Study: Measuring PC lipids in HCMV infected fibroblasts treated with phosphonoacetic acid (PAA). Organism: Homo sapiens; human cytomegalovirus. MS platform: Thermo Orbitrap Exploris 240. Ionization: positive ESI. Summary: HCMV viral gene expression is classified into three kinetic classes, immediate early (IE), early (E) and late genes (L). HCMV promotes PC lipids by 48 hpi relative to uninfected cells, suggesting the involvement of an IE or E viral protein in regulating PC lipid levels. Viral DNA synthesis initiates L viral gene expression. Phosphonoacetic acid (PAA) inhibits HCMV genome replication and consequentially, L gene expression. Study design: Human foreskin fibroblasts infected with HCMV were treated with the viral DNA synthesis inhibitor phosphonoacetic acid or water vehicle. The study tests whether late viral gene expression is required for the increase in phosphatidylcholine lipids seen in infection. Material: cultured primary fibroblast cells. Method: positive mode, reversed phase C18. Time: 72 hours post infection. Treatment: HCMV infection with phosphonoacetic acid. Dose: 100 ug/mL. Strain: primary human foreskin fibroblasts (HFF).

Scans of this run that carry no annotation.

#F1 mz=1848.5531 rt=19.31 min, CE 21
173.3711,809
252.4078,776
280.9402,833
317.3115,888
322.5390,758
728.0639,826
989.5912,1000
1404.8522,923
1673.7064,932

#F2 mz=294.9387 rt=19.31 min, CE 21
64.9654,301
150.9233,304
158.9642,1000
221.1175,506
239.1273,338

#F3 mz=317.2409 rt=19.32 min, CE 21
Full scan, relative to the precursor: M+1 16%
61.9397,91
66.0229,95
93.0143,100
102.1277,1000
219.7920,95
238.2422,111

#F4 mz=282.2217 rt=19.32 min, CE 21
152.9520,43
184.0672,34
193.9730,40
282.2216,1000

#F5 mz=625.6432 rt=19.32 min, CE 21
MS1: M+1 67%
75.0507,173
88.1121,1000
513.2574,421
552.7605,183
566.5728,303
625.6384,391

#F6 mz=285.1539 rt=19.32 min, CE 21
79.8937,84
116.9661,314
131.8822,97
134.8313,85
159.0133,598
201.0601,583
210.2680,94
241.0915,299
243.1070,872
285.1533,1000

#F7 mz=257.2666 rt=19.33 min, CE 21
115.9098,9
189.9406,8
195.0129,33
226.0768,9
257.2669,1000

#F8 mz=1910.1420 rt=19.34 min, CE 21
176.8008,626
244.8858,930
248.2050,703
328.4203,1000
395.7960,642
714.5849,758
751.6536,689
1121.6896,770
1195.2684,715
1295.7615,867
1325.4547,955
1440.1182,994

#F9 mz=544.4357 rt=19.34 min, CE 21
72.0996,586
91.0037,542
195.0269,515
227.0842,1000
254.0773,493
455.9041,598
476.1582,633
507.2171,537
509.0735,521

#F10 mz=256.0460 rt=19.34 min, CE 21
125.1071,142
194.0093,591
256.0460,1000

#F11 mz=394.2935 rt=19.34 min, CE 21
50.0630,633
149.0236,844
151.0278,1000
209.1175,640
351.3849,698
369.0749,751
394.2977,836

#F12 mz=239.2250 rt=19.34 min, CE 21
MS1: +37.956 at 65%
102.1277,1000
108.9543,97
